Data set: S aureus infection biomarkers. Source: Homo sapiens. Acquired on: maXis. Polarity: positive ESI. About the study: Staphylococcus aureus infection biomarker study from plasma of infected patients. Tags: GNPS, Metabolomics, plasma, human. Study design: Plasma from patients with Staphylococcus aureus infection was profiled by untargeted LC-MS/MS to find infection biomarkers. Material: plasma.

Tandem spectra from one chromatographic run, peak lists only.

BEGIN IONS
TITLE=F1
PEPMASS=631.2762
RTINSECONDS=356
225.098 5
239.117 6
241.097 8
243.111 5
253.133 5
255.110 38
256.117 5
267.116 7
271.142 6
281.126 5
283.106 32
284.111 9
285.119 6
287.132 5
299.137 100
300.145 11
301.117 18
302.124 4
311.135 4
312.139 5
313.153 92
314.154 14
315.133 16
316.136 6
327.169 41
328.168 12
329.144 4
331.126 10
332.128 5
441.164 7
510.259 7
631.272 9
END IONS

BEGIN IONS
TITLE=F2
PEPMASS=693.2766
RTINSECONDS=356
115.036 5
162.092 4
188.070 15
227.118 4
233.093 8
255.112 9
269.093 5
269.128 15
286.133 4
297.122 12
301.154 17
313.151 5
329.114 45
329.149 100
330.117 10
330.152 18
331.158 5
347.123 5
471.178 6
END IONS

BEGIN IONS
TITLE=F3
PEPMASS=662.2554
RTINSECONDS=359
141.090 10
162.084 7
172.077 11
184.071 40
187.086 16
188.071 53
205.094 12
215.077 11
215.112 8
229.100 8
233.091 26
234.093 7
255.113 17
269.091 15
269.126 18
270.131 7
283.108 12
285.123 8
286.135 8
287.138 11
291.101 12
297.090 7
297.128 14
299.138 8
301.156 26
311.141 11
312.137 7
313.154 58
314.161 12
315.098 37
327.163 11
329.148 100
330.150 13
331.154 12
483.196 8
543.213 10
END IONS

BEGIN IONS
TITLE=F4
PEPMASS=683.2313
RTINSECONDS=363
211.060 16
254.065 71
255.067 6
336.114 7
337.106 9
351.127 15
355.093 5
479.141 100
480.149 21
481.147 7
579.228 7
623.202 6
624.204 7
683.232 52
END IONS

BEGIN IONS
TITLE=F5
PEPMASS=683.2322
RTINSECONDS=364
211.060 17
252.091 5
254.066 75
255.069 12
265.091 6
300.132 5
312.065 5
313.146 7
329.141 7
330.160 4
336.107 4
337.121 4
338.115 5
351.127 20
352.142 6
353.113 4
355.093 13
378.132 6
379.135 5
435.159 6
450.145 4
462.153 5
479.068 5
479.141 100
480.103 4
480.145 20
481.111 4
544.207 4
579.225 4
622.035 7
623.022 4
623.211 9
624.216 7
625.221 5
642.213 4
683.231 80
END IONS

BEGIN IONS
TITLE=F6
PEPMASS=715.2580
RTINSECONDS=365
173.070 6
184.073 28
207.114 4
212.061 4
213.098 12
239.075 4
252.083 7
254.067 8
297.118 4
308.101 4
309.129 6
310.094 4
313.117 8
313.155 6
325.118 7
327.129 25
328.137 4
337.109 4
350.123 5
351.130 15
352.144 4
353.108 18
354.113 5
367.121 7
368.130 5
493.156 5
494.171 6
511.120 8
511.171 45
512.172 17
513.174 4
523.194 4
565.212 6
623.231 4
637.233 6
715.258 100
END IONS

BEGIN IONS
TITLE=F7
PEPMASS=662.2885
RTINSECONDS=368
184.071 7
190.085 8
313.153 100
314.156 18
329.147 9
341.148 6
455.183 11
457.199 6
END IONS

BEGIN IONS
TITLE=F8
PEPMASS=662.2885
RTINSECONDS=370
190.084 7
205.096 6
255.112 13
299.138 5
300.145 6
313.153 100
314.156 19
315.133 10
329.148 5
341.147 9
427.185 4
455.181 14
456.184 5
457.196 12
662.292 10
END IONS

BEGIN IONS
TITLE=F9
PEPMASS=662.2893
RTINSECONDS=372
190.084 6
205.095 6
255.111 13
283.107 4
299.137 4
300.145 6
313.153 100
314.157 22
315.134 9
329.147 5
341.147 9
427.186 5
455.180 13
457.195 10
662.288 9
END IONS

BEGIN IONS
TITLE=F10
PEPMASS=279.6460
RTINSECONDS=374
86.094 10
91.052 5
98.982 9
104.105 18
110.970 5
112.987 12
118.914 6
121.028 8
124.998 45
135.918 7
136.928 13
146.998 5
149.022 34
150.024 4
154.939 12
162.942 9
172.952 19
180.957 8
181.024 16
184.030 4
184.072 100
188.917 5
190.961 33
198.964 13
209.091 4
216.978 39
223.094 5
228.979 5
239.095 4
240.098 28
259.116 5
END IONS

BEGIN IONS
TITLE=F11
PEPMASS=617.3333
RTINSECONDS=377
194.116 100
195.119 11
299.138 29
300.143 9
301.147 4
311.135 18
313.152 69
314.155 23
315.171 7
317.183 25
492.248 97
493.251 22
494.258 5
540.005 6
END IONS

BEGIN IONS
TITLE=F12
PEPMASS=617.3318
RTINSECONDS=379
104.105 8
177.110 5
184.069 7
194.116 100
195.125 9
227.118 5
255.108 12
256.116 4
283.107 4
285.123 5
299.139 40
300.146 7
301.158 8
311.140 18
313.152 62
314.159 20
315.138 5
315.168 9
317.185 23
418.213 8
477.992 6
492.176 6
492.249 84
493.246 24
540.006 7
END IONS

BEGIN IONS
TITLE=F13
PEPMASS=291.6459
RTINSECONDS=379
86.092 6
96.084 5
104.075 5
104.103 17
105.002 8
112.992 23
118.919 10
124.999 19
129.068 5
130.998 8
135.115 5
136.932 18
142.982 6
149.011 8
152.037 5
154.939 8
159.040 7
162.944 28
163.012 7
172.950 18
180.954 15
180.993 5
184.073 100
190.966 14
198.964 25
207.039 6
210.967 9
216.977 45
228.981 18
233.900 5
240.022 4
240.096 8
244.024 10
258.041 6
274.992 6
END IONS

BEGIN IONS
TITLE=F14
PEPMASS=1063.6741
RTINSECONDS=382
86.097 7
104.104 27
129.098 8
184.072 67
185.075 8
313.161 5
483.247 20
484.251 7
502.331 5
507.246 5
520.236 4
520.341 100
521.342 24
522.338 10
526.331 8
542.325 41
543.329 7
544.343 67
545.342 22
566.336 4
716.264 5
751.558 5
1063.682 7
END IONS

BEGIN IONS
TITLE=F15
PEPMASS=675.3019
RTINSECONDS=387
172.073 6
184.072 15
190.086 16
191.080 6
205.088 6
217.095 5
225.100 5
241.131 7
255.111 13
256.110 12
271.104 5
281.130 5
299.096 6
299.137 7
300.148 7
301.152 7
312.136 6
313.152 78
314.156 21
315.132 12
327.166 100
328.170 17
329.118 10
329.145 12
330.152 7
331.125 6
343.162 5
345.140 6
355.166 14
395.171 5
441.182 6
441.205 6
469.195 16
471.205 25
472.211 8
675.298 32
END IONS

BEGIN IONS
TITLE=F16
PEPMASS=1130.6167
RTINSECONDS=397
104.106 23
184.072 52
459.248 29
460.249 7
518.320 100
519.325 24
520.333 7
522.352 26
END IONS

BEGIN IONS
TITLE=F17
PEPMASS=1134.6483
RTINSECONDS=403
104.105 8
184.072 18
504.344 5
522.354 100
523.358 26
524.361 4
END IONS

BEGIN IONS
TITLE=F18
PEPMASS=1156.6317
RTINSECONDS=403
104.105 15
485.263 33
486.267 7
544.336 100
545.340 27
546.343 4
END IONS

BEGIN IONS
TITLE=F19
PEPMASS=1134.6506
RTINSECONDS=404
104.105 9
184.072 20
504.343 4
522.354 100
523.357 27
524.359 5
END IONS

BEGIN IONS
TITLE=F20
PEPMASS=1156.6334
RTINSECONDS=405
104.105 17
485.262 35
486.266 8
544.336 100
545.339 28
546.341 5
END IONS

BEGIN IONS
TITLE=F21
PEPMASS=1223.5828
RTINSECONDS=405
311.138 5
313.153 28
314.156 5
611.285 100
612.289 37
613.299 28
614.303 7
END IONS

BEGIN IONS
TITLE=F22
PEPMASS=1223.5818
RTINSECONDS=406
311.138 5
313.153 23
314.156 4
611.285 100
612.289 36
613.298 23
614.303 6
END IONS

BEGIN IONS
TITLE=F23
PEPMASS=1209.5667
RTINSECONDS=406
311.136 7
313.153 41
314.156 7
611.285 100
612.288 38
613.298 16
END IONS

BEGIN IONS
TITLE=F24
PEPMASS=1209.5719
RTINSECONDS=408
311.137 6
313.153 19
611.285 100
612.288 35
613.294 7
END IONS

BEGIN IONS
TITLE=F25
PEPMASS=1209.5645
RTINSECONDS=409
311.138 5
313.153 15
611.285 100
612.289 37
613.293 8
END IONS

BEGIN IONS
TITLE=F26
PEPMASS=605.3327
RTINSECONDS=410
180.103 6
271.143 4
286.159 4
299.139 17
311.142 14
312.146 4
313.155 100
314.159 55
315.162 24
316.163 13
END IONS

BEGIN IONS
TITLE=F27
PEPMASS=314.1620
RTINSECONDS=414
182.093 12
184.099 11
185.109 10
197.109 13
198.110 11
199.088 13
209.082 15
211.087 66
211.118 17
212.093 29
213.100 24
213.133 11
223.102 8
224.103 25
225.099 66
226.110 49
227.117 100
228.119 10
238.108 10
239.117 37
240.121 9
241.133 48
242.127 10
253.133 11
254.140 10
255.150 21
267.113 10
270.124 13
271.142 11
281.126 11
285.122 27
285.157 15
286.128 8
299.136 37
300.145 11
314.157 13
END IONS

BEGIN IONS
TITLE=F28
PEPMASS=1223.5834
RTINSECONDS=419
309.119 20
310.122 4
311.136 4
313.153 19
323.135 14
324.138 4
335.135 5
621.267 26
622.270 17
623.274 4
625.301 100
626.304 39
627.309 10
END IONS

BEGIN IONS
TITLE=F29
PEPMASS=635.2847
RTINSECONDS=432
101.059 5
177.109 5
184.070 43
277.129 9
278.131 5
309.119 100
310.121 39
321.085 6
321.121 18
322.129 6
323.133 4
327.168 16
328.172 7
336.134 5
337.085 7
337.149 76
338.150 24
349.150 58
350.154 9
355.098 13
367.166 10
368.171 6
590.285 5
635.279 11
END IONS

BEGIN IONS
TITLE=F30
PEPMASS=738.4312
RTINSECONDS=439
102.064 4
133.087 9
145.071 4
147.045 30
148.046 8
177.114 6
184.072 100
185.074 8
189.091 13
191.073 13
205.141 6
239.095 9
425.213 4
597.499 4
601.509 6
END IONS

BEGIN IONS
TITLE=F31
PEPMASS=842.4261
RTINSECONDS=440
133.086 13
146.980 5
147.047 13
147.104 5
177.114 10
184.073 100
185.071 6
195.055 5
221.133 8
281.052 25
299.060 100
300.058 29
300.136 5
301.065 16
325.086 4
749.514 5
842.427 6
END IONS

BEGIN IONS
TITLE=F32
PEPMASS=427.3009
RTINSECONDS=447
84.051 3
124.993 3
137.094 4
163.006 3
184.070 13
216.977 4
264.261 4
275.986 4
340.221 5
343.190 3
427.304 100
END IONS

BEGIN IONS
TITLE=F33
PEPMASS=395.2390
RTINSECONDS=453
93.066 4
104.102 4
124.998 8
130.992 3
152.984 4
167.002 4
184.072 21
185.075 5
207.211 4
231.217 4
236.238 9
262.249 11
264.269 11
267.161 4
285.172 6
286.192 4
303.180 23
331.207 4
335.186 6
339.174 8
395.238 100
END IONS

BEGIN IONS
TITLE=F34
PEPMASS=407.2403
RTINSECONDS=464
116.103 4
148.985 4
149.026 15
154.942 4
184.072 96
185.074 7
186.994 6
190.987 4
205.073 4
262.249 21
264.222 7
264.268 28
332.215 5
407.240 100
END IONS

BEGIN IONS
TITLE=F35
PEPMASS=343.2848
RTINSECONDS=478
86.095 12
104.103 4
125.000 32
184.073 100
185.074 8
186.078 5
205.879 5
264.267 66
265.267 15
END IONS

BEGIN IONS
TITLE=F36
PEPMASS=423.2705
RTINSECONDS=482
86.097 5
124.993 8
140.983 6
142.993 5
149.022 8
153.020 6
163.012 16
167.034 5
170.987 8
174.988 19
179.037 6
181.026 11
183.034 6
184.071 100
185.008 12
189.004 19
190.994 6
193.002 5
193.052 6
199.000 8
199.027 7
201.007 8
203.019 10
205.015 8
215.040 5
218.039 5
225.041 6
227.046 6
257.993 5
316.027 5
331.214 7
334.170 11
335.168 6
343.190 12
367.190 17
423.271 10
END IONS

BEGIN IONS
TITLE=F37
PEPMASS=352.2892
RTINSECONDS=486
124.998 15
184.072 100
185.074 6
264.268 56
265.269 9
END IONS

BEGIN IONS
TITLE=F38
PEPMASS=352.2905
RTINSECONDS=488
86.096 5
124.998 19
184.072 100
185.076 5
264.267 54
265.271 15
END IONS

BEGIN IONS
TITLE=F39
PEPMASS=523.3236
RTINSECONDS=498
91.056 1
184.071 23
185.076 2
236.056 1
264.267 1
465.243 1
467.265 6
468.261 2
521.308 11
523.324 100
END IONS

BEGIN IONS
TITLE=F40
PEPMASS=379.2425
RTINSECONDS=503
86.094 9
116.982 8
124.998 22
130.994 10
140.983 16
143.003 11
145.015 13
149.010 9
155.995 9
169.033 9
171.011 8
174.991 22
176.985 8
181.014 7
181.051 11
184.072 100
185.006 19
185.051 8
185.075 10
187.003 8
189.005 28
191.044 8
192.036 8
199.002 8
199.023 14
201.022 10
203.017 13
209.084 7
222.045 9
222.964 11
258.000 8
260.236 12
262.254 13
273.999 14
274.121 8
337.165 8
END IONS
